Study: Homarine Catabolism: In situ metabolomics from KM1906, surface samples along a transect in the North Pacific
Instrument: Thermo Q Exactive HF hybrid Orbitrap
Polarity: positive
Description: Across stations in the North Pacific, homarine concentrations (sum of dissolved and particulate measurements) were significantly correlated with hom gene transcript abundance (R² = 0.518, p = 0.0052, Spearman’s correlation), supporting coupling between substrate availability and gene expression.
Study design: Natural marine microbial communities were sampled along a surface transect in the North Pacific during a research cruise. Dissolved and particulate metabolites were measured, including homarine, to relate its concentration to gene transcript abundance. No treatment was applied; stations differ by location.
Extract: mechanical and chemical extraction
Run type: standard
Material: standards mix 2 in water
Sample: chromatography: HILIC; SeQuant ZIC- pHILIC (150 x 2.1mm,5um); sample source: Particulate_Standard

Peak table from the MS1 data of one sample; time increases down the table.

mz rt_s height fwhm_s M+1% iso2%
366.213 92 3.2e4 9 - -
340.176 92 3.0e4 6 - -
377.150 92 2.9e4 6 - -
364.196 93 1.8e5 8 16 -
336.166 93 8.6e4 9 - -
105.070 93 6.7e4 20 - -
392.176 93 4.7e4 12 - -
330.228 93 3.6e4 6 - -
267.123 94 3.8e4 13 - -
222.170 95 1.7e5 9 - -
202.086 95 8.9e4 15 - -
490.232 95 6.8e4 11 - -
294.206 95 3.3e4 87 - -
239.128 95 3.0e4 11 - -
225.148 95 2.9e4 8 - -
388.183 96 1.5e5 13 30 -
420.171 96 1.3e5 15 40 -
445.234 96 1.2e5 12 36 -
433.241 96 1.1e5 11 - -
191.118 96 9.1e4 12 - -
448.233 96 8.7e4 11 34 -
347.139 96 7.7e4 12 - -
283.118 96 6.9e4 17 - -
438.260 96 5.9e4 9 - -
181.015 96 3.8e4 124 - -
302.137 96 3.4e4 10 - -
491.281 96 3.3e4 11 - -
316.212 97 1.7e5 11 - -
333.124 97 1.7e5 13 - -
292.176 97 1.4e5 12 - -
405.211 97 1.2e5 11 - -
85.065 97 1.0e5 10 - -
392.197 97 7.8e4 15 - -
322.150 97 6.5e4 11 - -
275.139 97 5.5e4 8 - -
401.099 97 5.2e4 8 - -
450.182 97 4.1e4 13 - -
495.240 97 4.0e4 17 - -
243.123 97 4.0e4 7 - -
375.098 97 3.8e4 11 - -
231.123 97 3.5e4 23 - -
112.062 98 1.6e5 17 - -
319.144 98 1.6e5 13 29 -
262.129 98 1.2e5 8 - -
98.985 98 9.8e4 13 - -
187.097 98 8.0e4 7 - -
206.102 98 7.3e4 8 - -
71.050 98 6.8e4 14 - -
109.102 98 6.0e4 25 - -
191.111 98 4.4e4 12 - -
201.112 98 4.0e4 7 - -
109.065 98 3.3e4 15 - -
183.078 99 1.2e5 8 - -
204.123 99 9.1e4 7 - -
266.160 99 6.7e4 5 - -
462.182 99 5.4e4 12 - -
236.149 99 4.6e4 4 - -
234.185 99 4.1e4 34 - -
169.002 99 3.8e4 23 - -
167.107 99 3.6e4 11 - -
123.117 99 3.4e4 20 - -
207.113 99 3.1e4 10 - -
105.034 99 2.9e4 78 - -
360.202 99 2.8e4 5 - -
91.055 99 1.8e5 40 - -
248.149 99 1.6e5 18 - -
175.179 99 1.4e5 8 - -
306.191 99 1.3e5 8 - -
266.243 99 1.2e5 6 - -
285.140 99 8.9e4 13 - -
432.171 99 8.0e4 16 - -
241.134 99 7.8e4 13 - -
349.119 99 6.8e4 15 - -
331.108 99 6.7e4 14 - -
408.192 99 6.6e4 14 - -
145.122 99 6.5e4 12 - -
271.115 99 5.8e4 7 - -
435.190 99 5.7e4 18 - -
448.166 99 5.4e4 20 - -
247.181 99 5.4e4 8 - -
171.154 99 5.1e4 5 - -
322.223 99 4.9e4 6 - -
218.139 99 4.8e4 11 - -
290.196 99 4.5e4 11 - -
144.081 99 4.5e4 21 - -
227.299 99 4.4e4 24 - -
419.316 99 4.3e4 40 - -
302.160 99 4.2e4 5 - -
180.982 99 4.0e4 88 - -
131.086 99 4.0e4 8 - -
420.200 99 3.9e4 14 - -
203.174 99 3.5e4 6 - -
414.160 99 3.0e4 15 - -
188.071 100 9.2e4 14 - -
252.105 100 6.6e4 6 - -
111.081 100 6.2e4 23 - -
232.155 100 5.9e4 15 - -
315.076 100 5.8e4 6 - -
276.181 100 5.6e4 12 - -
229.107 100 5.2e4 6 - -
262.218 100 5.1e4 6 - -
263.169 100 4.9e4 10 - -
125.096 100 4.7e4 10 - -
169.050 100 4.0e4 7 - -
213.113 100 3.9e4 14 - -
171.102 100 3.8e4 9 - -
363.134 100 3.6e4 13 - -
137.096 100 3.5e4 14 - -
141.091 100 3.2e4 14 - -
185.173 100 3.2e4 5 - -
120.081 100 3.1e4 8 - -
219.123 101 1.4e5 7 - -
89.060 101 1.3e5 8 - -
201.076 101 8.2e4 7 - -
199.097 101 5.5e4 8 - -
241.105 101 5.2e4 8 - -
146.089 101 4.7e4 11 - -
304.176 101 4.6e4 22 - -
191.092 102 1.7e5 6 - -
216.123 102 1.5e5 12 - -
197.165 102 1.2e5 8 - -
155.070 102 8.7e4 8 - -
245.113 102 8.3e4 7 - -
69.034 102 6.7e4 6 - -
370.096 102 6.1e4 9 - -
129.091 102 5.7e4 17 - -
391.129 102 5.0e4 19 - -
200.128 102 4.8e4 6 - -
160.076 102 4.6e4 24 - -
318.191 102 3.5e4 17 - -
93.070 102 2.9e4 7 - -
102.055 103 1.5e5 8 - -
165.195 103 1.4e5 8 - -
103.039 103 1.4e5 8 - -
119.071 103 1.3e5 10 - -
259.117 103 1.2e5 6 - -
279.093 103 1.0e5 13 - -
128.071 103 9.8e4 15 - -
107.071 103 9.1e4 21 - -
338.181 103 7.6e4 8 - -
172.097 103 5.5e4 15 - -
97.065 103 5.3e4 27 - -
187.060 103 4.5e4 4 - -
181.122 103 4.4e4 16 - -
350.218 104 1.1e5 8 - -
362.181 104 1.1e5 14 - -
123.081 104 5.9e4 20 - -
215.128 104 5.7e4 17 - -
260.186 104 5.6e4 13 - -
169.122 104 3.0e4 24 - -
197.117 105 1.2e5 14 - -
257.100 105 1.1e5 7 - -
479.245 105 9.0e4 19 - -
262.071 105 5.4e4 8 - -
494.171 105 5.4e4 15 - -
99.045 105 3.6e4 13 - -
149.117 105 3.5e4 32 - -
151.179 106 1.8e5 6 - -
311.103 106 1.7e5 9 - -
144.044 106 1.5e5 8 - -
257.108 106 1.4e5 12 - -
179.118 106 5.3e4 12 - -
252.144 106 5.2e4 8 - -
164.971 106 4.2e4 33 - -
379.129 106 4.2e4 6 - -
365.169 106 4.1e4 17 - -
131.090 106 3.5e4 12 - -
434.187 107 1.6e5 18 - -
350.186 107 1.4e5 8 - -
297.095 107 5.6e4 16 - -
382.176 107 5.3e4 19 - -
155.107 107 3.9e4 33 - -
171.065 107 3.7e4 7 - -
222.097 107 3.5e4 5 - -
437.265 107 3.5e4 4 - -
346.222 107 3.4e4 18 - -
183.102 107 3.3e4 17 - -
158.081 108 1.6e5 6 - -
193.002 108 1.2e5 155 - -
190.050 108 1.1e5 11 - -
308.177 108 1.0e5 15 - -
305.129 108 9.3e4 16 - -
337.174 108 7.7e4 9 - -
364.202 108 6.7e4 16 - -
161.096 108 5.9e4 125 - -
98.061 108 5.2e4 13 - -
288.144 108 4.5e4 7 - -
168.138 108 3.9e4 6 - -
95.086 109 1.7e5 19 - -
251.139 109 1.1e5 9 - -
260.113 109 7.3e4 6 - -
232.061 109 5.6e4 5 - -
199.133 109 4.5e4 5 - -
274.165 109 4.0e4 21 - -
185.173 109 3.3e4 28 - -
498.181 109 3.2e4 7 - -
318.113 109 2.9e4 12 - -
214.984 109 2.9e4 9 - -
126.092 109 2.8e4 10 - -
229.172 110 1.6e5 12 - -
